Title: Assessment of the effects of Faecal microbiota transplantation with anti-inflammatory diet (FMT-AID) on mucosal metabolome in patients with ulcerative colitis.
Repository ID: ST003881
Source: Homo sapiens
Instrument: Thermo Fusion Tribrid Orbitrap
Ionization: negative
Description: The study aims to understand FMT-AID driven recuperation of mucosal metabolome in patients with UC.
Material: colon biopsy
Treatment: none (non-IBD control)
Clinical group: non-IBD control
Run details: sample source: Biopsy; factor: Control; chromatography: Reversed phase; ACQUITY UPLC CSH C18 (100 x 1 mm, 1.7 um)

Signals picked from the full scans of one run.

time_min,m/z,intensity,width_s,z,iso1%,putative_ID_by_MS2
0.14,89.0243,1.8e6,7,-,-,
0.23,96.9599,1.4e6,12,-,-,
0.26,173.9261,1.4e5,23,1,4,
0.32,91.0035,5.0e6,7,-,-,
0.32,75.0086,7.6e5,9,-,-,
0.41,91.0035,4.9e6,14,-,-,
0.41,116.9284,1.9e6,16,-,-,
0.41,117.9285,2.1e5,23,-,-,
0.44,89.0242,1.8e6,46,-,-,C3H5O3-
0.44,75.0086,7.2e5,14,-,-,
0.44,115.9205,2.4e5,21,-,-,
0.44,100.9334,2.3e5,20,-,-,
0.44,144.9233,1.9e5,20,-,-,
0.49,158.9785,3.5e6,9,1,3,
0.49,116.9284,1.5e6,7,-,-,
0.49,159.9792,4.3e5,9,-,-,
0.49,130.9835,3.6e5,7,-,-,
0.49,164.9349,1.7e5,7,-,-,
0.52,91.0035,4.5e6,23,-,-,
0.52,226.9661,1.6e6,7,1,3,
0.52,294.9535,4.2e5,5,-,-,
0.52,242.9436,3.6e5,7,-,-,
0.52,132.9233,1.8e5,9,-,-,
0.52,227.9668,1.8e5,7,-,-,
0.55,128.9594,2.4e6,5,1,5,
0.55,378.9147,4.0e5,9,-,-,
0.55,310.9274,3.0e5,7,-,-,
0.55,362.9410,2.2e5,5,-,-,
0.55,142.9960,1.8e5,9,-,-,
0.58,264.9345,2.8e6,7,-,-,
0.58,248.9606,1.9e6,7,1,4,
0.58,280.9084,1.9e6,7,-,-,
0.58,348.8958,1.7e6,7,-,-,
0.58,180.9730,1.4e6,7,-,-,
0.58,332.9219,1.3e6,7,-,-,
0.58,364.8698,1.0e6,7,-,-,
0.58,416.8833,9.0e5,7,-,-,
0.58,196.9470,8.8e5,7,-,-,
0.58,316.9480,5.3e5,7,-,-,
0.58,400.9093,4.9e5,7,-,-,
0.58,266.9327,2.1e5,7,-,-,
0.58,298.8806,1.2e5,9,-,-,
0.61,112.9855,1.2e7,9,1,2,
0.61,128.9594,6.2e6,7,1,2,
0.61,241.0919,5.1e5,5,-,-,C7H14N4NaO4-
0.61,222.0497,3.3e5,5,-,-,
0.64,225.0616,1.6e7,9,1,8,
0.64,140.0117,4.0e6,10,1,2,
0.64,104.0351,3.9e6,7,-,-,
0.64,145.0617,3.7e6,9,-,-,
0.64,154.0621,1.8e6,7,1,7,histidine; C6H9N3O2 [M-H]-
0.64,173.1043,1.5e6,7,-,-,C6H13N4O2-
0.64,229.0232,2.7e5,5,-,-,
0.64,131.0825,1.3e5,10,-,-,
0.67,214.0487,3.6e6,9,1,5,C5H13NO6P-
0.67,228.0643,3.4e6,7,1,6,C6H15NO6P-
0.67,302.1011,3.3e6,7,1,9,C9H21NO8P-
0.67,179.0560,2.4e6,9,1,7,
0.67,284.0988,2.0e6,5,-,-,
0.67,131.0461,1.5e6,7,1,4,
0.67,96.9694,1.2e6,5,-,-,
0.67,168.0430,1.0e6,10,1,4,C4H11NO4P-
0.67,304.0709,5.7e5,5,-,-,C8H18NO9S-
0.67,307.0735,5.6e5,5,-,-,
0.67,74.0246,3.9e5,7,-,-,
0.67,323.0784,3.5e5,10,-,-,
0.67,127.0512,2.5e5,5,-,-,
0.67,281.0310,2.1e5,9,-,-,
0.67,265.0266,1.9e5,7,-,-,
0.67,113.0355,1.7e5,7,-,-,
0.67,255.0722,1.6e5,7,-,-,
0.67,114.0195,1.6e5,9,-,-,
0.67,315.0960,1.2e5,7,-,-,
0.70,146.0458,4.8e7,5,1,5,C5H8NO4-
0.70,132.0301,2.3e7,7,1,4,C4H7NO4 [M-H]-
0.70,124.0072,1.2e7,7,1,2,C2H7NO3S [M-H]-
0.70,128.0352,2.6e6,7,-,-,
0.70,102.0559,1.3e6,7,-,-,
0.70,403.1488,1.2e6,5,-,-,
0.70,326.1094,8.2e5,5,-,-,
0.70,286.0603,8.0e5,9,-,-,
0.70,381.1103,7.7e5,7,-,-,
0.70,242.0800,6.3e5,9,1,6,
0.70,320.0753,4.5e5,7,-,-,
0.70,287.0650,4.4e5,5,-,-,
0.70,397.1148,4.4e5,7,-,-,
0.70,202.0788,4.1e5,12,1,18,
0.70,161.0454,3.5e5,9,-,-,
0.70,115.0035,3.4e5,7,-,-,
0.70,389.1332,3.3e5,7,-,-,
0.70,249.0222,3.0e5,7,-,-,
0.70,113.0243,2.6e5,9,-,-,
0.70,302.0648,2.4e5,10,-,-,
0.70,189.0517,2.4e5,5,-,-,
0.70,119.0348,2.3e5,10,-,-,
0.70,101.0243,2.1e5,12,-,-,
0.70,143.0349,2.0e5,7,-,-,
0.70,376.1016,1.9e5,9,-,-,
0.70,312.0938,1.8e5,5,-,-,
0.70,71.0137,1.6e5,9,-,-,
0.70,147.0427,1.6e5,5,-,-,
0.70,206.0671,1.4e5,7,-,-,
0.70,226.0392,1.3e5,7,-,-,
0.70,266.0883,1.3e5,12,-,-,
0.70,501.1259,1.3e5,5,-,-,
0.73,215.0328,1.6e7,9,1,6,C5H12O7P-
0.73,244.0229,3.3e6,9,1,5,C5H11NO8P-
0.73,195.0510,1.8e6,9,1,7,
0.73,292.0724,1.3e6,9,1,9,
0.73,237.9888,1.3e6,7,-,-,
0.73,277.0331,1.3e6,9,1,6,C6H14O10P-
0.73,354.0725,1.2e6,7,1,8,
0.73,221.9843,1.2e6,7,-,-,
0.73,280.0358,7.4e5,7,-,-,
0.73,230.0072,5.7e5,9,-,-,
0.73,312.0256,4.3e5,7,-,-,
0.73,452.0494,2.9e5,7,-,-,
0.73,427.0889,2.7e5,7,-,-,
0.73,174.0884,2.6e5,7,-,-,
0.73,384.0372,2.6e5,7,-,-,
0.73,353.0899,2.5e5,5,-,-,
0.73,256.0498,2.4e5,7,-,-,
0.73,289.1156,2.4e5,9,-,-,
0.73,220.0325,2.3e5,7,-,-,
0.73,243.0389,2.1e5,7,-,-,
0.73,378.0126,2.1e5,9,-,-,
0.73,294.0832,2.0e5,9,-,-,
0.73,187.0379,1.9e5,7,-,-,
0.73,218.0332,1.8e5,9,-,-,
0.73,272.0655,1.8e5,7,-,-,
0.73,307.1148,1.6e5,9,-,-,
0.73,379.0694,1.3e5,5,-,-,
0.76,96.9694,8.2e6,9,-,-,H2O4P-
0.76,165.0404,1.8e6,9,1,5,C5H9O6-
0.76,256.0595,1.7e6,9,1,8,
0.76,135.0297,1.6e6,9,1,4,
0.76,147.0298,1.4e6,12,1,5,C5H7O5-
0.76,176.0564,8.5e5,10,1,6,
0.76,185.0222,6.4e5,5,-,-,
0.76,193.0354,5.7e5,9,-,-,
0.76,245.0433,4.9e5,28,1,7,C6H14O8P-
0.76,445.0533,2.1e5,7,-,-,
0.76,280.1039,2.1e5,7,-,-,
0.76,248.0777,1.9e5,7,-,-,
0.76,187.0193,1.9e5,5,-,-,
0.76,233.0780,1.9e5,7,-,-,
0.76,258.0386,1.4e5,16,-,-,
0.79,132.9461,1.8e6,7,-,-,
0.79,130.0621,1.3e6,7,-,-,
0.79,129.0192,9.9e5,16,1,5,C5H5O4-
0.79,267.0723,8.6e5,10,1,10,
0.79,163.0247,7.8e5,10,1,6,C5H7O6-
0.79,88.0402,7.7e5,12,-,-,
0.79,377.0857,5.6e5,9,1,15,
0.79,166.0388,5.6e5,5,-,-,
0.79,457.0856,5.4e5,5,-,-,
0.79,439.0859,3.9e5,10,1,16,
0.79,203.0674,3.1e5,7,-,-,
0.79,333.0594,2.5e5,17,-,-,
0.79,260.0889,2.2e5,7,-,-,
0.79,278.0883,2.2e5,7,-,-,
0.79,103.0035,1.9e5,10,-,-,
0.79,168.0359,1.7e5,5,-,-,
0.79,161.0091,1.4e5,12,-,-,
0.79,190.0722,1.4e5,17,-,-,
0.79,290.0996,1.2e5,7,-,-,
0.82,96.9694,1.2e7,7,-,-,H2O4P-
0.82,308.0989,2.4e6,14,1,11,C11H18NO9-
0.82,197.8079,2.3e6,7,-,-,
0.82,199.8050,1.1e6,7,-,-,
0.82,142.9750,9.9e5,19,-,-,
0.82,209.0303,9.3e5,16,1,7,C6H9O8-
0.82,199.0378,7.0e5,7,1,5,
0.82,521.9701,4.2e5,9,-,-,
0.82,318.0597,3.9e5,9,1,9,
0.82,209.0667,3.0e5,9,-,-,
0.82,201.8020,2.3e5,7,-,-,
0.82,423.9930,2.2e5,7,-,-,
0.82,344.0755,1.7e5,14,-,-,
0.85,191.0198,2.2e6,17,1,7,C6H7O7-
0.85,171.0429,1.6e6,7,1,5,
0.85,132.0124,1.4e6,10,-,-,
0.85,181.0718,1.0e6,9,1,6,
0.85,105.0192,6.2e5,9,-,-,C3H5O4-
0.85,425.0809,4.7e5,5,1,13,
0.85,229.9895,3.3e5,5,-,-,
0.85,523.0579,2.6e5,5,-,-,
0.85,261.0019,1.7e5,9,-,-,
0.85,365.0490,1.5e5,11,-,-,
0.85,274.1047,1.4e5,7,-,-,
0.85,202.9962,1.2e5,7,-,-,
0.88,96.9695,1.2e7,14,1,0,H2O4P-
0.88,259.0226,5.1e6,28,1,7,
0.88,80.9746,2.1e6,11,-,-,
0.88,78.9589,1.3e6,23,-,-,
0.88,406.0757,1.1e6,14,1,11,C11H21NO13P-
0.88,288.9969,7.6e5,12,1,6,C6H10O11P-
0.88,307.0074,6.7e5,12,1,6,C6H12O12P-
0.88,406.0669,1.5e5,14,-,-,
0.88,568.1291,1.3e5,12,-,-,
